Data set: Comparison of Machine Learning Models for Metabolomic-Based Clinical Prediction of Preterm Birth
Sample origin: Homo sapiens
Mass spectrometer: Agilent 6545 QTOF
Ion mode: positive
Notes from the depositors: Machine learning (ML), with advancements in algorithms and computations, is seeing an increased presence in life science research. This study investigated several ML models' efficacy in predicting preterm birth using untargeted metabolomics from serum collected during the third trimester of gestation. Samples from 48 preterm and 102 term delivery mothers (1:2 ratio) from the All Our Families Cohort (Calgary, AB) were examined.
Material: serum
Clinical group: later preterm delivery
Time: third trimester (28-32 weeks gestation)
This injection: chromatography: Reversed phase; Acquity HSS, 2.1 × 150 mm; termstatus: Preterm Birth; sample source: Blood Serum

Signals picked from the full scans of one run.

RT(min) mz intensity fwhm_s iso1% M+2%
5.85 297.061 2.3e3 4 - -
5.85 117.091 1.7e3 4 - -
5.85 403.228 1.6e3 4 - -
5.85 327.142 9.6e2 6 - -
5.85 140.068 8.8e2 5 - -
5.85 243.941 8.2e2 3 - -
5.85 220.086 7.9e2 4 - -
5.85 231.107 7.9e2 4 - -
5.85 314.147 7.1e2 4 - -
5.85 529.258 6.5e2 3 - -
5.85 449.221 6.2e2 4 - -
5.86 321.121 4.3e3 4 12 -
5.86 202.113 3.9e3 5 33 -
5.86 212.098 3.8e3 4 19 -
5.86 229.075 2.3e3 5 - -
5.86 219.089 1.9e3 4 36 -
5.86 377.046 1.8e3 5 - -
5.86 324.135 1.3e3 5 38 -
5.86 455.170 1.2e3 4 - -
5.86 345.157 1.1e3 5 - -
5.86 432.163 7.8e2 4 - -
5.86 469.191 7.7e2 4 - -
5.86 567.167 7.4e2 4 - -
5.86 313.148 1.5e3 5 - -
5.86 291.051 1.5e3 5 - -
5.86 211.604 1.1e3 5 - -
5.86 428.043 6.2e2 4 - -
5.87 533.187 7.2e2 4 - -
5.87 235.092 2.7e3 8 - -
5.87 203.065 1.2e3 3 - -
5.88 375.234 4.8e3 7 - -
5.88 581.349 4.1e3 7 23 -
5.89 283.151 2.3e3 4 - -
5.89 71.085 1.8e3 9 - -
5.89 174.185 1.2e3 4 - -
5.89 196.131 1.0e3 3 - -
5.89 241.104 4.2e3 4 11 -
5.89 156.068 9.4e2 10 - -
5.89 263.130 6.5e2 3 - -
5.90 329.192 2.0e3 6 - -
5.90 274.658 1.6e3 3 - -
5.90 136.056 1.5e3 10 - -
5.90 290.044 7.1e2 10 - -
5.90 376.237 7.0e2 8 - -
5.90 129.091 6.7e2 4 - -
5.90 404.194 6.2e2 3 - -
5.91 179.599 1.2e3 4 - -
5.91 302.156 7.0e2 7 - -
5.92 172.028 3.0e3 10 - -
5.92 156.138 1.1e3 4 - -
5.93 207.099 4.6e3 10 10 -
5.93 251.125 2.6e3 6 16 -
5.93 355.125 2.3e3 3 18 -
5.93 237.109 1.5e3 11 - -
5.93 301.117 6.3e2 3 - -
5.93 229.141 2.1e3 4 17 -
5.94 279.156 2.7e3 7 15 -
5.94 374.214 1.0e3 6 - -
5.95 273.167 1.8e3 3 17 -
5.95 464.190 4.1e3 3 - -
5.95 625.375 2.4e3 8 28 -
5.95 179.105 2.0e3 4 - -
5.96 486.172 7.5e2 3 - -
5.97 223.130 2.9e3 5 - -
5.97 223.093 1.9e3 4 - -
5.97 152.016 1.3e3 3 - -
5.97 551.302 9.5e2 7 27 -
5.97 293.135 1.4e3 7 18 -
5.97 327.176 7.3e2 4 - -
5.98 195.099 1.1e3 6 - -
5.98 289.140 8.0e2 5 - -
5.98 139.112 7.2e2 4 - -
5.98 169.085 1.0e3 6 - -
5.99 333.143 2.9e3 3 15 -
5.99 209.078 1.8e3 5 - -
5.99 287.182 1.3e3 5 - -
6.00 144.138 2.8e3 3 - -
6.00 310.200 9.7e2 3 - -
6.00 231.060 6.2e2 5 - -
6.01 224.127 7.0e2 6 - -
6.02 595.328 7.0e2 8 - -
6.03 295.151 1.7e3 10 19 -
6.03 346.195 9.7e2 8 37 -
6.04 149.024 2.3e3 4 - -
6.04 280.018 1.3e3 3 - -
6.04 669.401 1.1e3 8 - -
6.04 239.029 8.5e2 3 - -
6.04 257.136 7.4e2 7 - -
6.05 217.047 8.0e2 4 - -
6.05 181.122 8.9e2 4 - -
6.07 128.564 7.1e2 3 - -
6.08 108.051 7.4e2 4 - -
6.08 309.130 1.5e3 5 17 -
6.08 261.106 1.4e3 5 - -
6.08 177.148 1.1e3 4 - -
6.09 368.208 1.4e3 8 - -
6.09 142.122 7.2e2 6 - -
6.09 247.153 6.8e2 5 - -
6.09 291.118 1.1e3 4 - -
6.10 265.103 6.2e2 7 - -
6.10 229.143 3.9e3 4 14 -
6.10 163.568 1.0e3 4 - -
6.11 317.192 1.3e3 3 - -
6.11 236.127 1.2e3 3 - -
6.11 244.026 1.2e3 3 - -
6.11 315.156 9.7e2 3 - -
6.12 251.125 3.2e3 4 13 -
6.12 253.104 1.1e3 4 - -
6.12 246.023 6.4e2 3 - -
6.12 172.133 8.7e2 3 - -
6.12 222.045 7.7e2 4 - -
6.13 283.151 4.3e3 4 16 -
6.13 157.084 7.3e2 7 - -
6.14 178.086 2.1e3 3 - -
6.14 271.150 2.0e3 4 - -
6.14 255.119 1.4e3 5 - -
6.15 225.110 1.0e3 5 - -
6.16 202.099 1.5e3 4 - -
6.16 390.221 9.9e2 7 38 -
6.16 224.080 7.1e2 3 - -
6.18 265.141 1.5e3 17 - -
6.18 339.177 7.1e2 6 - -
6.18 285.096 6.7e2 3 - -
6.18 433.239 7.8e2 12 - -
6.19 347.158 8.7e2 3 - -
6.20 125.096 1.1e3 4 - -
6.20 412.234 9.5e2 7 36 -
6.20 233.076 6.9e2 4 - -
6.20 303.119 4.6e3 4 15 -
6.21 211.094 1.5e3 4 - -
6.21 325.161 8.9e2 7 - -
6.22 233.114 4.6e3 6 12 -
6.22 477.265 1.0e3 11 - -
6.23 132.004 1.9e3 90 - -
6.23 209.078 1.0e3 5 - -
6.24 361.218 9.1e2 4 - -
6.24 357.187 3.2e3 4 16 -
6.24 434.247 7.4e2 7 34 -
6.25 89.507 2.3e3 89 - -
6.25 241.140 1.9e3 4 - -
6.25 236.128 1.5e3 4 - -
6.25 302.232 2.6e3 3 19 -
6.26 239.161 3.1e3 3 14 -
6.26 305.135 1.6e3 4 - -
6.26 180.048 2.1e3 3 - -
6.27 237.109 3.1e3 5 14 -
6.28 521.291 9.6e2 10 - -
6.29 197.078 2.2e3 4 - -
6.29 225.146 9.7e2 4 - -
6.29 183.149 8.6e2 4 - -
6.29 295.074 6.4e2 5 - -
6.31 289.101 1.1e3 4 - -
6.32 249.109 1.9e3 5 20 -
6.32 227.127 1.5e3 4 - -
6.32 105.033 1.2e3 4 - -
6.32 231.099 1.1e3 7 - -
6.32 169.086 1.0e3 7 - -
6.32 255.119 3.1e3 3 16 -
6.33 639.391 4.3e3 8 26 -
6.33 223.093 1.3e3 7 - -
6.34 235.130 3.6e3 7 - -
6.34 565.318 1.1e3 8 - -
6.34 285.166 9.3e2 4 - -
6.34 311.181 7.4e2 19 - -
6.35 261.109 3.5e3 5 13 -
6.35 323.145 7.3e2 12 - -
6.35 405.244 6.9e2 3 - -
6.35 326.981 6.3e2 4 - -
6.36 363.215 1.1e3 4 - -
6.36 429.130 7.5e2 7 - -
6.37 279.155 1.9e3 20 - -
6.37 209.114 1.4e3 7 - -
6.38 353.203 1.9e3 8 - -
6.39 683.417 1.9e3 8 34 -
6.39 375.717 7.6e2 9 - -
6.39 235.094 4.3e3 3 11 -
6.39 252.156 1.2e3 4 - -
6.39 299.145 9.2e2 5 - -
6.40 222.146 1.6e3 9 - -
6.40 197.114 1.1e3 4 - -
6.41 727.443 1.0e3 8 39 -
6.41 609.344 8.1e2 10 36 -
6.41 357.187 4.5e3 3 15 -
6.41 375.216 2.5e3 8 - -
6.41 157.078 1.5e3 4 - -
6.42 265.104 1.2e3 6 - -
6.43 285.130 2.4e3 3 17 -
6.43 255.192 1.8e3 3 - -
6.44 252.123 2.4e3 3 - -
6.44 397.229 2.0e3 9 - -
6.44 155.038 6.3e2 3 - -
6.44 134.096 2.8e3 3 13 -
6.45 337.161 2.1e3 4 18 -
6.45 105.033 6.6e2 4 - -
6.45 653.370 6.3e2 9 - -
6.45 243.157 2.5e3 5 - -
6.45 122.097 1.5e3 5 - -
6.45 390.253 1.3e3 6 - -
6.45 329.156 1.0e3 7 - -
6.46 397.731 7.8e2 8 - -
6.46 195.099 3.3e3 4 - -
6.47 341.192 9.5e2 4 - -
6.48 279.119 9.2e2 11 - -
6.49 246.242 2.0e3 3 18 -
6.50 433.276 2.6e3 8 22 -
6.50 192.107 6.6e2 16 - -
6.50 419.242 2.1e3 8 43 -
6.50 241.177 9.8e2 4 - -
6.50 241.104 9.7e2 4 - -
6.52 214.143 1.7e3 3 - -
6.52 238.177 2.8e3 3 13 -
6.52 382.206 6.6e2 10 - -
6.53 302.031 1.6e3 3 - -
6.53 304.028 1.0e3 3 - -
6.53 267.156 9.4e2 8 - -
6.53 478.305 8.3e2 9 - -
6.53 314.231 3.1e3 4 16 -
6.53 339.176 7.1e2 9 - -
6.54 219.174 1.3e3 5 - -
6.54 441.255 1.3e3 8 55 -
6.55 113.963 1.1e3 92 - -
6.55 107.085 7.3e2 14 - -
6.55 477.302 4.0e3 9 - -
6.55 287.182 1.0e3 9 - -
6.56 432.255 1.6e3 5 - -
6.57 193.120 2.3e3 7 - -
6.57 297.130 1.8e3 3 - -
6.57 275.125 7.8e2 3 - -
6.58 277.140 2.0e3 34 - -
6.58 259.130 7.1e2 4 - -
6.58 205.122 6.3e2 4 - -
6.58 121.089 4.8e3 4 - -
6.58 122.096 2.3e3 5 - -
6.58 219.099 1.2e3 4 - -
6.58 404.220 6.3e2 8 - -
6.59 267.120 3.0e3 4 - -
6.60 253.140 3.2e3 6 12 -
6.60 522.331 1.2e3 9 - -
6.60 463.269 8.9e2 8 54 -
6.60 144.138 3.3e3 4 - -
6.60 263.125 2.5e3 7 16 -
6.60 387.234 1.5e3 6 - -
6.61 208.133 6.4e2 4 - -
6.61 311.109 8.0e2 4 - -
6.63 243.158 1.1e3 5 - -
6.63 261.169 8.3e2 3 - -
6.63 170.575 7.6e2 4 - -
6.63 485.281 7.4e2 8 - -
6.63 263.161 3.5e3 4 16 -
6.63 214.143 1.9e3 3 - -
6.63 285.166 1.9e3 4 - -
6.63 305.134 1.2e3 6 - -
6.64 331.208 2.1e3 6 16 -
6.65 156.138 7.2e2 5 - -
6.66 285.130 1.9e3 3 - -
6.66 369.141 7.3e2 4 - -
6.67 401.167 2.7e3 3 17 -
6.67 306.085 6.7e2 3 - -
6.67 289.095 1.4e3 3 - -
6.68 109.101 2.3e3 3 - -
6.68 227.125 2.0e3 4 - -
6.68 131.001 9.0e2 4 - -
6.68 142.562 2.2e3 3 - -
6.68 315.119 1.2e3 3 - -
6.69 331.150 9.6e2 4 - -
6.69 321.130 6.9e2 5 - -
6.69 311.145 8.2e2 8 - -
6.70 327.177 3.6e3 11 15 -
6.71 653.407 4.6e3 8 26 6
6.71 313.161 3.8e3 5 14 -
6.71 170.154 8.7e2 4 - -
6.72 248.127 6.2e2 4 - -
6.73 271.115 3.2e3 5 13 -
6.73 375.234 2.5e3 5 19 -
6.73 697.432 2.5e3 8 - -
6.74 360.211 2.4e3 8 37 -
6.74 295.151 4.1e3 6 13 -
6.75 356.279 1.1e3 3 - -
6.75 208.133 1.1e3 3 - -
6.75 301.161 8.9e2 7 - -
6.75 253.177 8.2e2 3 - -
6.76 698.435 7.6e2 9 - -
6.76 535.307 6.5e2 9 - -
6.77 382.224 3.1e3 9 12 -
6.77 269.172 9.6e2 4 - -
6.77 297.130 9.9e2 5 - -
6.78 261.109 1.9e3 4 - -
6.78 741.459 1.4e3 9 35 -
6.78 257.171 8.2e2 5 - -
6.79 177.089 1.2e3 4 - -
6.79 382.725 1.0e3 9 - -
6.79 785.484 8.8e2 8 39 -
6.79 237.146 4.1e3 4 13 -
6.79 404.237 3.1e3 9 34 -
6.79 334.236 1.7e3 3 20 -
6.79 226.973 1.5e3 3 - -
6.79 579.333 6.7e2 11 - -
6.80 183.101 2.2e3 14 12 -
6.80 193.120 2.0e3 5 - -
6.80 123.081 1.9e3 7 - -
6.80 419.260 1.4e3 8 21 -
6.80 274.182 7.0e2 3 - -
6.82 267.119 1.8e3 4 16 -
6.82 205.083 1.1e3 18 - -
6.82 126.549 1.1e3 3 - -
6.83 210.146 3.4e3 3 13 -
6.83 231.099 2.0e3 4 - -
6.83 188.164 1.1e3 3 - -
6.83 217.081 8.1e2 4 - -
6.84 213.112 9.8e2 5 - -
6.84 339.177 7.9e2 5 - -
6.84 345.187 7.1e2 5 - -
6.84 623.359 6.9e2 10 - -
6.84 426.250 3.0e3 9 41 -
6.84 448.765 1.1e3 8 - -
6.84 463.286 9.5e2 9 - -
6.84 264.163 6.9e2 3 - -
6.85 585.269 1.1e3 3 39 -
6.86 470.778 9.7e2 7 32 -
6.86 777.691 6.3e2 3 - -
6.87 219.174 1.2e3 3 - -
6.87 448.263 2.4e3 9 - -
6.88 205.119 4.2e3 4 10 -
6.88 389.213 1.3e3 8 - -
6.89 315.177 3.0e3 4 14 -
6.89 81.520 9.8e2 50 - -
6.89 369.141 8.6e2 4 - -
6.90 470.276 1.8e3 9 - -
6.90 323.182 6.8e2 10 - -
6.90 492.289 1.2e3 9 61 -
6.90 264.158 9.7e2 4 - -
6.90 514.302 8.9e2 9 - -
6.91 259.054 1.2e3 3 - -
6.92 195.138 3.7e3 6 13 -
6.92 323.145 7.6e2 9 - -
6.92 301.198 2.0e3 6 - -
6.92 319.117 1.2e3 3 - -
6.92 282.101 9.2e2 4 - -
6.92 411.227 8.4e2 9 48 -
6.92 302.044 6.4e2 4 - -
6.93 241.075 4.9e3 3 8 -
6.93 271.151 2.3e3 4 - -
6.93 222.101 2.2e3 2 28 -
6.93 230.175 1.5e3 6 - -
6.93 153.091 1.1e3 3 - -
6.93 203.127 9.8e2 3 - -
6.93 443.194 9.8e2 3 - -
6.93 142.056 9.5e2 4 - -
6.93 167.065 8.1e2 3 - -
6.93 355.171 8.1e2 4 - -
6.93 287.080 7.5e2 4 - -
6.93 107.085 6.6e2 4 - -
6.93 219.098 6.4e2 5 - -
6.93 202.120 6.4e2 4 - -
6.93 449.211 2.3e3 2 22 -
6.93 125.096 2.0e3 3 - -
6.93 157.122 1.8e3 4 - -
6.93 112.036 8.4e2 4 - -
6.93 326.051 7.1e2 4 - -
6.93 289.140 6.5e2 10 - -
6.94 132.549 1.8e3 4 - -
6.94 61.007 1.0e3 86 - -
6.94 226.180 2.4e3 4 - -
6.94 244.190 2.1e3 3 16 -
6.94 205.083 1.3e3 4 - -
6.94 536.315 8.1e2 8 - -
6.95 223.094 2.6e3 4 12 -
6.95 291.120 1.1e3 8 - -
6.95 137.096 6.6e2 8 - -
6.95 439.192 6.4e2 5 - -
6.96 433.240 1.1e3 8 - -
6.97 423.198 1.9e3 4 22 -
6.97 251.161 1.1e3 16 - -
6.97 355.208 6.5e2 3 - -
6.98 279.039 1.8e3 4 - -
6.98 158.154 1.7e3 4 - -
6.98 256.130 8.1e2 3 - -
6.98 121.101 6.9e2 10 - -
6.99 279.119 1.0e3 4 - -
6.99 193.120 1.2e3 7 - -
6.99 328.247 9.9e2 4 - -
7.00 265.104 9.6e2 4 - -
7.00 316.247 6.4e2 4 - -
7.01 169.086 1.5e3 11 - -
7.01 477.266 6.3e2 9 42 -
7.02 259.130 8.3e2 6 - -
7.03 209.151 1.4e3 5 - -
7.03 253.140 2.4e3 5 16 -
7.03 167.107 7.5e2 8 - -
7.03 123.116 6.9e2 8 - -
7.04 265.140 1.4e3 15 - -
7.05 68.993 1.5e3 89 - -
7.05 186.149 1.5e3 4 - -
7.05 337.197 6.4e2 5 - -
7.05 128.951 1.3e3 74 - -
7.05 283.150 1.2e3 5 - -
7.06 233.114 4.8e3 4 10 -
7.07 249.145 1.8e3 16 - -
7.07 292.152 1.5e3 4 - -
7.07 236.162 9.9e2 9 - -
